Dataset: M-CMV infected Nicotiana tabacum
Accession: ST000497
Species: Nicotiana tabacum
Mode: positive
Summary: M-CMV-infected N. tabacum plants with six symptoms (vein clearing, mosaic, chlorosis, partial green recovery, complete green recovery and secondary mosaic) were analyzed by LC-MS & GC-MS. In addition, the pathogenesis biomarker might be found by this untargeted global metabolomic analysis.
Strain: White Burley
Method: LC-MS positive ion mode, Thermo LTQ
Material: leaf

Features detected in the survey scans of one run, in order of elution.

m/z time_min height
482.1 6.11 1.8e4
913.2 6.11 1.8e4
427.3 6.11 1.7e4
944.7 6.11 1.5e4
599.9 6.11 1.5e4
459.5 6.11 1.4e4
825.8 6.11 4.9e4
408.0 6.11 3.8e4
818.6 6.11 2.3e4
697.3 6.11 2.1e4
620.8 6.11 2.1e4
439.4 6.11 1.8e4
800.6 6.12 4.3e4
824.8 6.12 3.0e4
910.7 6.12 2.9e4
830.6 6.12 2.1e4
479.4 6.12 1.9e4
621.8 6.12 1.8e4
695.7 6.12 1.6e4
454.2 6.13 6.5e4
689.2 6.13 4.9e4
557.2 6.13 3.9e4
903.6 6.13 2.6e4
980.4 6.13 2.5e4
695.0 6.13 2.2e4
722.9 6.13 2.2e4
440.3 6.13 2.1e4
906.3 6.14 4.7e4
160.4 6.14 2.9e4
983.2 6.14 2.4e4
714.6 6.14 1.9e4
980.1 6.14 3.7e4
607.9 6.15 6.0e4
668.4 6.15 2.2e4
924.8 6.15 1.6e4
891.5 6.16 5.2e4
908.4 6.16 4.7e4
200.3 6.16 2.4e4
823.7 6.16 1.9e4
938.3 6.16 1.8e4
271.3 6.16 1.7e4
592.7 6.16 1.4e4
369.5 6.16 1.4e4
846.2 6.16 1.4e4
906.2 6.16 4.8e4
917.5 6.16 3.7e4
982.1 6.16 3.7e4
628.2 6.16 2.4e4
820.7 6.16 2.4e4
295.3 6.16 2.0e4
989.1 6.16 1.7e4
942.6 6.16 1.5e4
772.7 6.16 1.5e4
684.3 6.16 1.4e4
981.1 6.17 3.2e4
295.6 6.17 2.5e4
943.9 6.17 2.2e4
899.8 6.17 2.1e4
932.4 6.17 1.9e4
963.4 6.18 2.5e4
872.7 6.18 2.4e4
855.5 6.18 2.0e4
628.6 6.18 1.9e4
794.5 6.18 1.4e4
664.4 6.19 6.3e4
665.5 6.19 4.5e4
849.7 6.19 4.4e4
615.8 6.19 2.2e4
999.1 6.19 1.7e4
874.7 6.20 4.7e4
913.9 6.20 3.6e4
902.8 6.20 2.9e4
846.6 6.20 2.2e4
296.1 6.20 2.1e4
699.8 6.21 6.9e4
803.9 6.21 4.6e4
907.8 6.21 3.2e4
892.5 6.21 2.8e4
663.8 6.21 2.2e4
710.8 6.21 1.6e4
894.6 6.21 1.5e4
816.7 6.21 1.4e4
888.7 6.21 3.3e4
848.0 6.21 3.0e4
806.9 6.21 2.7e4
837.9 6.21 1.6e4
409.2 6.22 3.7e4
877.8 6.22 2.8e4
925.7 6.22 2.8e4
835.7 6.22 2.1e4
836.5 6.22 2.0e4
851.8 6.22 1.9e4
855.9 6.22 1.6e4
993.6 6.22 1.5e4
974.4 6.22 1.4e4
947.6 6.22 1.4e4
984.3 6.22 1.4e4
853.6 6.23 4.1e4
882.3 6.23 3.3e4
840.6 6.23 3.2e4
915.6 6.23 2.1e4
862.0 6.23 1.8e4
666.5 6.23 1.7e4
930.4 6.23 1.6e4
912.6 6.23 1.5e4
862.9 6.24 3.7e4
852.8 6.24 3.1e4
898.8 6.24 2.2e4
845.5 6.24 1.8e4
896.7 6.24 1.8e4
701.6 6.25 6.9e4
854.3 6.25 5.1e4
792.5 6.25 4.4e4
875.8 6.25 3.5e4
889.8 6.25 3.2e4
773.8 6.25 3.2e4
884.8 6.25 2.0e4
192.2 6.25 1.9e4
742.4 6.25 1.8e4
758.4 6.25 1.6e4
818.7 6.25 1.6e4
838.6 6.25 1.6e4
821.8 6.25 1.5e4
778.6 6.25 1.5e4
964.4 6.25 1.5e4
915.1 6.25 1.4e4
842.6 6.25 1.4e4
848.7 6.25 7.3e4
766.3 6.25 7.2e4
764.5 6.25 5.3e4
903.7 6.25 5.2e4
900.7 6.25 3.5e4
918.6 6.25 2.6e4
703.7 6.25 2.5e4
682.0 6.25 2.3e4
940.6 6.25 2.2e4
921.7 6.25 1.8e4
872.0 6.25 1.5e4
388.2 6.25 1.5e4
905.2 6.26 3.8e4
636.5 6.26 3.0e4
826.3 6.26 1.9e4
908.8 6.26 1.8e4
893.5 6.26 1.4e4
995.1 6.26 1.4e4
856.4 6.27 1.7e4
239.6 6.27 1.7e4
632.5 6.27 1.6e4
419.4 6.27 1.5e4
638.5 6.28 6.6e4
888.9 6.28 4.3e4
887.8 6.28 4.3e4
953.8 6.28 4.3e4
637.6 6.28 2.8e4
780.7 6.28 2.6e4
640.5 6.28 2.5e4
763.7 6.28 2.3e4
966.1 6.28 2.3e4
879.2 6.28 2.2e4
141.0 6.28 2.2e4
784.5 6.28 1.8e4
883.2 6.28 1.6e4
948.3 6.28 3.2e4
965.8 6.28 2.8e4
852.1 6.28 2.8e4
538.3 6.28 1.6e4
904.1 6.29 6.8e4
765.6 6.29 5.3e4
930.0 6.29 1.6e4
599.1 6.30 1.4e4
601.4 6.31 1.6e4
200.8 6.32 6.8e4
204.1 6.32 6.1e4
295.9 6.32 3.0e4
903.1 6.32 1.8e4
287.1 6.32 2.8e4
286.9 6.33 3.2e4
212.1 6.33 2.4e4
233.1 6.34 1.7e4
288.2 6.34 1.5e4
295.8 6.35 4.0e4
105.1 6.35 4.5e4
202.0 6.35 3.6e4
86.3 6.35 2.6e4
223.2 6.35 2.2e4
220.1 6.36 1.6e4
295.0 6.38 4.1e4
286.2 6.38 1.8e4
310.0 6.38 1.4e4
297.0 6.38 1.4e4
94.1 6.38 2.8e4
80.2 6.41 1.6e4
266.0 6.41 1.5e4
195.1 6.41 7.0e4
196.9 6.41 6.7e4
194.0 6.41 2.6e4
232.0 6.41 2.0e4
246.0 6.41 1.6e4
186.1 6.44 6.4e4
200.0 6.44 3.4e4
165.0 6.44 3.0e4
188.0 6.44 2.5e4
227.1 6.44 1.4e4
213.0 6.46 3.2e4
222.1 6.50 1.4e4
111.0 6.52 1.4e4
309.0 6.52 1.4e4
82.9 6.52 3.1e4
193.3 6.53 2.2e4
219.1 6.53 1.6e4
305.1 6.55 2.5e4
115.1 6.57 3.0e4
211.0 6.57 1.6e4
92.0 6.58 2.4e4
209.9 6.68 5.5e4
95.4 6.71 3.0e4
195.2 6.75 4.8e4
209.2 6.78 2.2e4
89.0 6.96 1.5e4
295.8 6.98 2.8e4
